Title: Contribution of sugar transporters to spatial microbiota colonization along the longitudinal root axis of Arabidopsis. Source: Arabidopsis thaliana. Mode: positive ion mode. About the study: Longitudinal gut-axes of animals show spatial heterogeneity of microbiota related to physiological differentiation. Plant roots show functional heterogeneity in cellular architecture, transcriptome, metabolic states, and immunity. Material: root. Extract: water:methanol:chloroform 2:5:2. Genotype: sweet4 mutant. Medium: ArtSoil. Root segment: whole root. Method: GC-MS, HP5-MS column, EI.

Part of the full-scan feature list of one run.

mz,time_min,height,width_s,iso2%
205.1,11.69,3.4e3,2,-
204.0,11.70,3.5e3,2,-
66.9,11.72,2.2e3,3,-
383.2,11.72,4.1e3,2,12
169.1,11.73,3.7e3,2,-
83.1,11.73,2.8e3,2,-
201.0,11.73,2.1e3,2,-
129.1,11.75,7.9e3,2,-
100.0,11.75,7.5e3,4,-
114.0,11.75,4.7e3,2,-
128.0,11.75,2.8e3,2,-
258.1,11.75,2.1e3,1,-
257.1,11.76,6.6e3,2,-
155.0,11.76,5.0e3,2,-
156.0,11.76,3.5e3,2,-
198.0,11.76,3.3e3,2,-
185.0,11.77,2.7e3,5,-
243.0,11.78,2.2e3,2,-
184.0,11.79,9.4e3,44,-
110.0,11.79,6.9e3,3,-
66.9,11.79,2.4e3,8,-
70.1,11.79,6.6e3,2,-
224.0,11.79,3.4e3,2,-
314.1,11.79,1.9e3,2,-
315.0,11.79,2.7e3,3,26
299.1,11.80,1.3e4,2,18
115.0,11.80,6.3e3,3,-
105.0,11.80,6.2e3,3,-
84.0,11.80,7.8e3,2,-
132.1,11.80,7.2e3,3,-
102.1,11.80,5.5e3,3,-
118.0,11.80,3.9e3,3,-
159.0,11.80,2.2e3,2,-
91.0,11.80,7.8e3,2,-
250.1,11.80,6.9e3,2,-
116.0,11.80,4.6e3,3,-
104.0,11.80,3.7e3,3,-
144.0,11.80,2.0e3,3,-
146.1,11.81,6.6e3,2,-
173.1,11.81,1.8e3,3,-
153.0,11.81,2.3e3,2,-
83.0,11.82,2.4e3,2,-
160.0,11.86,1.9e3,2,-
66.9,11.92,2.4e3,3,-
261.0,11.92,1.8e3,2,-
159.1,11.92,1.6e4,2,8
116.0,11.92,9.1e3,2,-
118.0,11.93,3.8e3,3,-
143.0,11.93,2.9e3,4,-
221.0,11.93,2.2e3,3,-
231.1,11.93,4.1e3,2,-
234.1,11.94,1.1e4,2,12
393.1,11.94,2.0e3,2,-
71.1,11.94,3.5e3,3,-
191.1,11.94,5.0e3,3,-
219.1,11.95,2.6e3,2,-
217.1,11.95,1.5e4,2,-
218.1,11.95,7.6e3,2,-
155.0,11.98,3.8e3,3,-
139.0,11.98,2.3e3,2,-
227.1,11.99,1.1e4,2,13
129.0,11.99,5.6e3,5,-
344.2,11.99,5.5e3,2,22
301.1,11.99,3.9e3,1,18
154.0,11.99,3.2e3,2,-
113.0,11.99,2.4e3,7,-
283.0,11.99,5.2e3,4,15
225.0,11.99,1.9e3,4,-
211.0,11.99,1.6e4,4,14
241.0,11.99,1.9e3,2,-
243.0,12.00,2.1e3,8,-
157.0,12.02,4.4e3,2,-
156.1,12.03,9.5e3,2,-
327.1,12.04,3.6e3,2,-
254.0,12.04,2.2e3,2,-
244.1,12.06,3.0e3,4,-
186.1,12.12,2.9e3,2,-
159.1,12.12,5.1e3,2,-
170.0,12.12,2.0e3,2,-
188.1,12.13,2.6e3,2,-
216.1,12.13,2.3e3,2,-
142.1,12.13,9.5e3,2,-
70.0,12.13,4.3e3,2,-
102.0,12.14,2.8e3,6,-
66.9,12.15,2.3e3,7,-
203.1,12.17,3.2e3,2,-
205.1,12.17,2.4e3,2,-
98.0,12.17,2.1e3,2,-
214.0,12.17,2.0e3,2,-
100.0,12.17,1.3e4,2,-
245.1,12.17,4.8e3,2,-
274.1,12.17,4.0e3,2,24
101.0,12.17,3.5e3,4,-
113.0,12.17,3.4e3,2,-
321.1,12.17,1.9e3,2,-
112.0,12.17,1.9e3,2,-
218.1,12.18,1.4e4,2,-
133.0,12.18,1.1e4,3,-
363.2,12.18,9.4e3,2,20
204.1,12.18,9.2e3,2,-
258.1,12.18,8.4e3,2,12
140.0,12.18,5.8e3,2,-
221.1,12.18,4.7e3,2,-
320.1,12.18,3.8e3,2,-
114.0,12.18,3.6e3,2,-
174.1,12.18,3.2e3,3,-
85.0,12.18,3.0e3,3,-
220.0,12.18,2.0e3,2,-
219.1,12.18,4.5e3,2,-
202.0,12.18,2.7e3,2,-
155.1,12.18,2.5e3,2,-
190.0,12.18,1.9e3,2,-
190.1,12.18,2.1e3,2,-
154.0,12.19,2.1e3,2,-
217.1,12.19,1.3e4,2,-
223.1,12.22,7.3e3,1,-
193.0,12.22,5.5e3,1,-
224.0,12.22,2.2e3,1,-
267.1,12.22,9.7e3,2,11
282.1,12.22,2.8e3,2,11
262.1,12.23,7.0e3,2,-
263.1,12.23,2.2e3,2,-
116.0,12.25,3.2e3,4,-
266.1,12.27,1.8e3,2,-
192.1,12.27,1.7e4,2,8
94.1,12.27,9.1e3,2,-
122.1,12.27,7.2e3,2,23
62.0,12.27,6.2e3,2,-
109.1,12.27,4.8e3,2,-
87.0,12.27,4.8e3,3,-
121.0,12.27,2.5e3,2,-
83.1,12.28,1.6e4,2,-
108.1,12.28,1.2e4,2,-
82.1,12.28,1.2e4,2,-
97.1,12.28,1.0e4,2,-
81.1,12.28,8.6e3,2,-
136.1,12.28,8.6e3,2,-
67.0,12.28,8.3e3,2,-
170.1,12.28,7.6e3,2,-
95.1,12.28,6.7e3,2,-
93.0,12.28,6.2e3,2,-
68.0,12.28,4.8e3,2,-
91.0,12.28,4.4e3,3,-
146.1,12.28,3.2e3,1,-
70.0,12.28,3.2e3,3,-
84.0,12.28,3.1e3,2,-
119.0,12.28,2.6e3,3,-
80.0,12.28,8.4e3,2,-
100.0,12.28,4.7e3,4,-
63.0,12.28,3.7e3,3,-
60.1,12.28,2.1e3,2,-
120.0,12.28,1.9e3,2,-
137.1,12.28,1.9e3,2,-
217.1,12.28,6.8e3,2,-
145.0,12.28,2.9e3,2,-
216.1,12.33,9.6e3,2,-
172.0,12.33,3.4e3,2,-
141.1,12.33,2.6e3,2,-
114.0,12.33,2.5e3,2,-
231.1,12.33,5.8e3,2,-
303.2,12.33,4.8e3,2,-
218.1,12.33,4.5e3,2,-
213.1,12.33,2.4e3,2,-
333.1,12.34,4.4e3,1,16
197.0,12.34,3.0e3,2,-
143.0,12.34,2.2e3,4,-
204.1,12.34,5.0e3,3,-
191.1,12.34,2.5e3,4,-
174.1,12.35,1.4e4,2,-
175.1,12.35,3.3e3,2,-
86.0,12.35,2.5e3,4,-
286.1,12.35,1.8e3,2,-
397.2,12.37,6.8e3,2,12
377.2,12.37,5.2e3,2,11
285.0,12.37,2.1e3,2,-
246.1,12.37,2.1e3,2,-
117.0,12.38,1.2e4,2,-
129.0,12.38,5.3e3,3,-
145.0,12.38,2.4e3,2,-
257.2,12.38,1.1e4,2,-
210.9,12.40,4.3e3,3,-
283.0,12.40,2.8e3,3,-
214.2,12.44,3.6e3,2,-
323.1,12.45,1.9e3,2,-
189.0,12.46,4.3e3,2,-
403.2,12.46,2.9e3,2,28
221.1,12.46,7.6e3,4,17
341.0,12.46,2.5e3,2,-
327.0,12.47,2.9e3,2,-
326.1,12.47,3.9e3,2,-
271.0,12.48,3.6e3,1,-
232.0,12.49,1.9e3,2,-
355.1,12.50,1.0e4,2,-
356.1,12.50,4.3e3,2,-
281.0,12.50,4.1e3,4,-
231.1,12.50,3.9e3,2,-
357.0,12.50,2.3e3,2,18
401.0,12.50,2.7e3,2,-
245.1,12.50,1.1e4,2,17
205.0,12.50,2.4e3,3,-
